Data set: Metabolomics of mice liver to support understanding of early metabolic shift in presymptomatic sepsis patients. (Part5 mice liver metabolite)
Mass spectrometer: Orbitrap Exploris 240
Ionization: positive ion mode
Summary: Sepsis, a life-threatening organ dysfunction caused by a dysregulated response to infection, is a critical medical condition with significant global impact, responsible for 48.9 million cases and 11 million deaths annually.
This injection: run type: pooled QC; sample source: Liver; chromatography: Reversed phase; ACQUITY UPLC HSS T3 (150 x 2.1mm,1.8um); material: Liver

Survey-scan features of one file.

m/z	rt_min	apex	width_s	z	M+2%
502.776	6.75	1.6e5	3	-	-
718.403	6.75	1.4e5	5	-	-
301.152	6.77	1.4e6	3	-	-
519.720	6.77	1.1e6	3	2	-
393.731	6.77	8.0e5	3	2	-
634.682	6.77	6.7e5	3	3	-
86.096	6.77	6.7e5	3	-	-
588.995	6.77	4.8e5	3	3	-
799.760	6.77	3.8e5	3	3	-
490.288	6.77	3.3e5	3	2	-
822.438	6.77	2.4e5	3	-	-
460.275	6.77	2.2e5	3	-	-
577.334	6.77	1.8e5	5	-	-
746.399	6.77	1.7e5	6	-	-
166.086	6.77	1.6e5	3	-	-
737.056	6.77	1.5e5	3	-	-
564.359	6.78	1.4e6	3	1	97
362.208	6.78	8.6e5	4	1	-
275.113	6.78	6.6e5	6	-	-
660.885	6.78	5.7e5	3	-	-
291.134	6.78	5.1e5	3	-	-
309.144	6.78	4.8e5	3	-	-
193.143	6.78	4.4e5	6	-	-
626.388	6.78	4.3e5	3	-	-
782.954	6.78	3.7e5	4	-	-
783.098	6.78	3.6e5	3	-	-
233.102	6.78	3.2e5	5	-	-
660.634	6.78	3.1e5	2	2	-
435.271	6.78	2.9e5	5	-	-
782.810	6.78	2.9e5	3	-	-
215.125	6.78	2.0e5	5	-	-
913.113	6.78	1.9e5	3	-	-
293.123	6.78	1.9e5	4	-	-
727.387	6.78	1.5e5	4	-	-
190.086	6.78	1.5e5	8	-	-
568.310	6.78	1.3e5	5	-	-
530.330	6.79	8.3e5	3	-	-
613.333	6.79	4.2e5	3	-	-
492.291	6.79	3.8e5	2	-	-
913.278	6.79	3.8e5	3	-	-
623.838	6.79	3.1e5	4	-	-
796.436	6.79	2.5e5	3	1	-
504.319	6.79	1.7e5	3	-	-
607.338	6.79	1.6e5	3	-	-
677.858	6.80	6.7e5	3	2	-
423.258	6.80	6.0e5	3	-	-
435.227	6.80	5.9e5	2	-	-
457.209	6.80	5.6e5	3	-	-
572.815	6.80	5.0e5	3	2	-
654.850	6.80	3.0e5	3	-	-
577.641	6.80	2.7e5	2	-	-
117.091	6.80	2.1e5	7	-	-
797.493	6.80	1.7e5	4	-	-
763.449	6.80	1.7e5	3	-	-
352.221	6.81	9.8e5	3	-	-
306.145	6.81	9.4e5	3	-	-
643.661	6.81	7.2e5	2	3	-
640.327	6.81	4.1e5	3	-	-
521.970	6.81	3.3e5	3	3	-
299.139	6.81	3.2e5	2	-	-
617.674	6.81	3.1e5	3	-	-
674.395	6.81	2.0e5	3	-	-
594.860	6.81	1.9e5	3	-	-
618.342	6.81	1.8e5	3	-	-
88.022	6.81	1.5e5	4	-	-
311.207	6.81	1.3e5	3	-	-
847.468	6.82	8.6e5	3	2	-
681.705	6.82	7.9e5	3	3	-
533.314	6.82	5.7e5	3	3	-
565.314	6.82	5.3e5	3	3	-
835.453	6.82	3.2e5	3	-	-
472.765	6.82	2.9e5	3	-	-
716.246	6.82	2.3e5	3	-	-
488.308	6.82	2.3e5	3	-	-
213.160	6.82	1.4e5	3	-	-
249.127	6.83	1.4e6	3	-	-
608.385	6.83	9.9e5	3	-	-
839.474	6.83	6.3e5	3	2	-
792.192	6.83	3.9e5	3	-	-
556.805	6.83	3.3e5	5	2	-
792.390	6.83	3.2e5	3	-	-
835.619	6.83	2.4e5	3	-	-
653.969	6.83	2.2e5	4	-	-
125.096	6.83	2.0e5	11	-	-
803.448	6.83	2.0e5	6	-	-
773.221	6.83	1.8e5	3	-	-
758.920	6.83	1.8e5	7	-	-
644.689	6.83	1.8e5	3	-	-
423.230	6.83	1.6e5	3	-	-
621.339	6.83	1.4e5	3	-	-
854.476	6.84	1.2e6	2	2	-
495.821	6.84	1.2e6	3	2	-
696.796	6.84	9.7e5	3	-	-
569.986	6.84	9.2e5	3	3	-
696.596	6.84	9.1e5	3	-	-
188.128	6.84	7.0e5	3	-	-
696.996	6.84	5.8e5	3	-	-
498.832	6.84	5.3e5	3	2	-
714.902	6.84	5.1e5	3	2	-
580.664	6.84	4.9e5	3	-	-
870.743	6.84	4.8e5	3	-	-
696.396	6.84	4.5e5	3	-	-
870.494	6.84	4.5e5	3	2	-
441.250	6.84	4.5e5	3	-	-
673.791	6.84	4.5e5	3	-	-
466.291	6.84	4.4e5	2	-	-
557.335	6.84	3.8e5	3	-	-
580.831	6.84	3.8e5	5	-	-
399.697	6.84	3.6e5	4	2	-
718.883	6.84	3.5e5	3	-	-
697.400	6.84	3.4e5	3	-	-
153.091	6.84	3.2e5	6	-	-
652.012	6.84	2.9e5	3	3	-
865.968	6.84	2.7e5	3	-	-
603.344	6.84	2.6e5	3	-	-
433.248	6.84	2.5e5	4	-	-
580.999	6.84	2.5e5	3	-	-
152.107	6.84	2.3e5	3	-	-
107.085	6.84	2.3e5	5	-	-
759.168	6.84	2.1e5	4	-	-
135.080	6.84	1.7e5	3	-	-
390.731	6.84	1.7e5	3	-	-
580.496	6.84	1.6e5	3	-	-
142.123	6.84	1.5e5	3	-	-
811.424	6.84	1.4e5	6	-	-
290.150	6.85	9.4e5	3	-	-
631.817	6.85	7.3e5	3	-	-
714.386	6.85	5.2e5	3	3	-
387.261	6.85	4.4e5	3	-	-
302.207	6.85	3.5e5	3	-	-
232.154	6.85	2.8e5	3	-	-
534.350	6.85	2.3e5	3	-	-
214.144	6.85	1.9e5	3	-	-
141.091	6.85	1.4e5	8	-	-
515.737	6.87	8.1e5	3	2	-
350.207	6.87	5.3e5	5	-	-
668.113	6.87	4.2e5	3	2	-
668.363	6.87	4.1e5	3	-	-
667.862	6.87	2.8e5	3	-	-
890.486	6.87	2.4e5	4	-	-
211.133	6.87	1.6e5	16	-	-
795.066	6.87	1.4e5	3	-	-
803.735	6.87	1.2e5	3	-	-
320.161	6.88	1.2e6	3	-	-
623.317	6.88	1.1e6	3	2	-
226.141	6.88	1.0e6	4	-	-
155.107	6.88	8.5e5	5	-	-
571.356	6.88	6.7e5	3	-	-
521.239	6.88	6.7e5	3	2	-
652.412	6.88	6.6e5	2	-	-
488.813	6.88	6.4e5	3	2	-
472.313	6.88	5.9e5	3	-	-
607.819	6.88	5.2e5	3	-	-
683.381	6.88	5.1e5	3	2	-
173.117	6.88	4.6e5	5	-	-
109.101	6.88	3.6e5	7	-	-
505.949	6.88	3.4e5	3	-	-
504.787	6.88	3.2e5	3	-	-
372.189	6.88	3.1e5	4	-	-
809.749	6.88	2.5e5	3	3	-
491.270	6.88	2.5e5	3	-	-
703.391	6.88	2.3e5	4	-	-
741.420	6.88	2.2e5	7	-	-
806.927	6.88	2.2e5	5	-	-
407.229	6.88	2.0e5	4	-	-
883.459	6.88	1.5e5	3	-	-
759.418	6.88	1.4e5	5	-	-
187.132	6.88	1.3e5	3	-	-
575.354	6.89	7.5e5	3	-	-
631.995	6.89	4.3e5	3	-	-
413.276	6.89	3.4e5	3	-	-
781.096	6.89	3.1e5	3	3	-
708.067	6.89	2.5e5	3	3	-
676.387	6.89	2.4e5	3	-	-
564.656	6.89	2.4e5	3	-	-
773.740	6.89	2.3e5	3	-	-
878.860	6.89	2.2e5	3	-	-
874.484	6.89	2.1e5	3	-	-
786.085	6.89	2.1e5	5	-	-
372.259	6.89	1.5e5	3	-	-
381.211	6.90	1.3e6	3	-	-
200.128	6.90	1.3e6	3	-	-
594.806	6.90	1.1e6	3	2	-
443.287	6.90	1.0e6	3	-	-
757.144	6.90	7.6e5	3	-	-
709.049	6.90	7.1e5	3	3	-
718.722	6.90	6.3e5	3	3	-
756.895	6.90	4.8e5	4	1	-
373.245	6.90	4.3e5	7	-	-
571.319	6.90	4.3e5	3	-	-
761.088	6.90	3.9e5	3	3	-
780.982	6.90	3.6e5	3	3	-
140.107	6.90	3.4e5	3	-	-
548.811	6.90	3.2e5	3	-	-
352.166	6.90	3.2e5	3	-	-
571.068	6.90	3.1e5	3	2	-
785.930	6.90	2.6e5	5	-	-
741.907	6.90	2.2e5	3	-	-
762.089	6.90	1.8e5	3	-	-
687.369	6.90	1.5e5	4	-	-
686.719	6.90	1.3e5	3	-	-
696.870	6.91	7.7e5	3	2	-
316.223	6.91	5.9e5	3	-	-
95.085	6.91	3.7e5	6	-	-
679.381	6.91	2.9e5	3	-	-
338.205	6.91	2.4e5	4	-	-
241.068	6.91	2.2e5	3	-	-
389.219	6.91	2.0e5	3	-	-
763.443	6.91	1.8e5	4	-	-
146.118	6.92	1.2e6	3	-	-
696.437	6.92	5.7e5	3	-	-
173.081	6.92	5.0e5	3	-	-
335.137	6.92	4.5e5	3	-	-
331.163	6.92	4.4e5	3	-	-
234.134	6.92	3.0e5	3	-	-
722.422	6.92	2.4e5	3	2	-
828.267	6.92	2.0e5	3	-	-
819.957	6.92	1.7e5	4	-	-
403.255	6.92	1.6e5	5	-	-
128.107	6.92	1.6e5	4	-	-
759.798	6.92	1.3e5	3	-	-
237.170	6.92	1.2e5	6	-	-
784.753	6.93	8.3e5	3	3	-
362.211	6.93	5.0e5	3	-	-
863.430	6.93	4.4e5	3	3	-
463.726	6.93	4.3e5	3	-	-
811.870	6.93	2.8e5	3	-	-
636.695	6.93	2.4e5	3	-	-
637.364	6.93	1.5e5	3	-	-
399.260	6.94	1.4e6	3	-	-
733.084	6.94	1.1e6	3	3	-
276.181	6.94	1.1e6	3	-	-
360.213	6.94	7.3e5	3	-	-
364.222	6.94	5.6e5	5	-	-
343.165	6.94	5.5e5	5	-	-
665.379	6.94	4.6e5	5	3	-
575.337	6.94	4.5e5	3	3	-
690.046	6.94	4.0e5	3	3	-
421.243	6.94	3.9e5	4	-	-
435.260	6.94	3.7e5	4	-	-
747.606	6.94	3.4e5	3	-	-
813.089	6.94	3.1e5	3	-	-
656.350	6.94	2.7e5	3	3	-
548.285	6.94	1.9e5	4	-	-
684.890	6.94	1.3e5	3	-	-
503.228	6.94	1.3e5	3	-	-
539.645	6.95	1.2e6	3	3	-
808.964	6.95	1.2e6	3	2	-
540.213	6.95	7.7e5	3	-	-
585.988	6.95	7.5e5	3	3	-
593.682	6.95	7.4e5	3	3	-
379.249	6.95	5.2e5	2	-	-
526.300	6.95	4.8e5	3	2	-
294.179	6.95	4.1e5	3	-	-
227.175	6.95	3.5e5	4	-	-
878.982	6.95	2.8e5	5	2	-
498.805	6.95	2.7e5	4	-	-
408.250	6.95	2.4e5	3	-	-
332.218	6.95	2.4e5	7	-	-
542.320	6.95	2.4e5	3	-	-
934.756	6.95	1.9e5	3	-	-
615.564	6.96	7.5e5	3	-	-
615.364	6.96	6.4e5	3	-	-
615.765	6.96	4.7e5	3	-	-
933.346	6.96	4.3e5	3	-	-
115.075	6.96	2.6e5	12	-	-
734.420	6.96	2.3e5	3	-	-
614.796	6.96	1.7e5	3	-	-
180.102	6.98	8.3e5	3	-	-
440.266	6.98	6.5e5	3	-	-
933.464	6.98	5.6e5	3	-	-
786.712	6.98	4.1e5	3	-	-
933.405	6.98	3.8e5	4	-	-
933.287	6.98	3.3e5	3	-	-
933.583	6.98	3.3e5	3	-	-
798.667	6.98	2.9e5	3	-	-
374.229	6.98	2.2e5	4	-	-
116.986	6.98	1.6e5	54	-	-
842.450	6.98	1.5e5	6	-	-
843.453	6.98	1.5e5	4	-	-
350.208	6.99	7.0e5	3	-	-
346.234	6.99	6.2e5	3	-	-
415.292	6.99	6.2e5	4	-	-
536.338	6.99	5.7e5	3	-	-
401.262	6.99	5.4e5	3	-	-
639.848	6.99	4.9e5	3	-	-
497.790	6.99	4.3e5	3	2	-
771.405	6.99	3.1e5	3	-	-
933.640	6.99	2.5e5	5	-	-
437.274	6.99	2.4e5	5	-	-
237.110	6.99	2.3e5	3	-	-
661.883	6.99	2.3e5	5	-	-
764.864	6.99	2.2e5	4	-	-
719.427	6.99	2.0e5	3	-	-
632.335	6.99	1.8e5	3	-	-
281.196	6.99	1.4e5	3	-	-
708.874	7.00	1.4e6	3	-	-
537.838	7.00	1.4e6	3	-	-
827.185	7.00	1.4e6	3	-	-
763.095	7.00	1.3e6	3	-	-
320.207	7.00	1.2e6	3	-	-
902.201	7.00	1.2e6	3	-	-
709.017	7.00	1.1e6	3	-	-
763.709	7.00	1.1e6	3	-	-
618.888	7.00	1.0e6	3	2	-
902.292	7.00	9.6e5	3	-	-
708.732	7.00	9.0e5	3	2	-
826.604	7.00	8.7e5	3	-	-
901.656	7.00	7.6e5	3	-	-
902.384	7.00	7.4e5	3	-	-
831.347	7.00	5.7e5	3	-	-
765.172	7.00	5.1e5	3	-	-
831.423	7.00	5.0e5	3	-	-
763.785	7.00	4.9e5	3	-	-
767.392	7.00	4.3e5	3	-	-
828.600	7.00	4.2e5	3	-	-
767.627	7.00	4.2e5	3	-	-
764.941	7.00	4.2e5	3	-	-
197.117	7.00	4.1e5	3	-	-
767.318	7.00	3.9e5	3	-	-
765.248	7.00	3.9e5	3	-	-
765.094	7.00	3.5e5	3	-	-
831.680	7.00	2.7e5	3	-	-
828.517	7.00	2.6e5	5	-	-
831.178	7.00	2.5e5	3	3	-
215.128	7.00	2.1e5	3	-	-
661.616	7.00	2.1e5	3	-	-
780.424	7.00	1.6e5	4	-	-
708.803	7.01	1.4e6	3	-	-
618.098	7.01	1.3e6	3	2	-
827.268	7.01	1.2e6	3	-	-
823.796	7.01	9.5e5	3	3	-
901.747	7.01	9.4e5	3	-	-
366.237	7.01	9.3e5	3	-	-
709.160	7.01	6.9e5	3	-	-
709.090	7.01	6.8e5	3	-	-
299.110	7.01	6.2e5	2	-	-
772.706	7.01	6.1e5	3	-	-
765.016	7.01	5.9e5	3	-	-
763.019	7.01	5.7e5	5	-	-
826.521	7.01	4.7e5	3	-	-
704.405	7.01	4.4e5	3	2	-
557.283	7.01	4.2e5	4	2	-
767.474	7.01	3.9e5	3	-	-
902.475	7.01	3.4e5	3	-	-
213.160	7.01	3.3e5	3	-	-
765.399	7.01	2.3e5	3	-	-
760.395	7.01	2.2e5	6	-	-
766.399	7.01	2.1e5	5	-	-
767.242	7.01	2.1e5	4	-	-
195.099	7.01	2.0e5	3	-	-
661.683	7.01	2.0e5	3	-	-
710.300	7.01	1.4e5	3	-	-
626.949	7.02	1.2e6	3	1	-
627.550	7.02	1.1e6	3	-	-
423.275	7.02	6.9e5	3	-	-
772.457	7.02	6.3e5	3	2	-
227.212	7.02	5.9e5	3	-	-
417.250	7.02	5.8e5	3	-	-
390.740	7.02	5.1e5	2	-	-
522.792	7.02	4.6e5	4	-	-
772.206	7.02	3.6e5	3	-	-
197.078	7.02	3.4e5	3	-	-
802.812	7.02	3.1e5	3	-	-
789.430	7.02	2.6e5	5	-	-
753.409	7.02	2.2e5	3	-	-
675.380	7.02	2.0e5	3	-	-
661.550	7.02	1.5e5	3	-	-
87.044	7.02	1.3e5	9	-	-
783.434	7.03	1.1e6	4	1	-
522.959	7.03	5.1e5	3	-	-
627.751	7.03	4.8e5	4	-	-
762.411	7.03	3.9e5	3	3	-
677.872	7.03	3.5e5	3	-	-
747.221	7.03	2.8e5	3	-	-
797.417	7.03	2.4e5	3	-	-
801.748	7.03	1.6e5	4	-	-
99.044	7.03	1.2e5	3	-	-
630.153	7.04	1.4e6	3	-	-
529.330	7.04	1.3e6	3	2	-
786.938	7.04	1.0e6	3	2	-
630.354	7.04	9.1e5	4	-	-
787.690	7.04	8.3e5	3	-	-
629.752	7.04	8.2e5	3	1	-
445.288	7.04	7.9e5	3	-	-
299.140	7.04	7.8e5	2	-	-
509.074	7.04	6.2e5	3	-	-
509.274	7.04	4.8e5	3	-	-
525.129	7.04	4.7e5	3	-	-
508.873	7.04	4.6e5	3	-	-
525.295	7.04	4.5e5	3	-	-
641.587	7.04	4.3e5	3	-	-
486.771	7.04	4.2e5	3	-	-
778.767	7.04	3.0e5	4	-	-
212.176	7.04	2.5e5	3	-	-
800.420	7.04	2.2e5	3	2	-
522.625	7.04	1.9e5	4	-	-
441.308	7.04	1.7e5	3	-	-
792.934	7.04	1.6e5	4	-	-
203.121	7.05	6.7e5	4	-	-
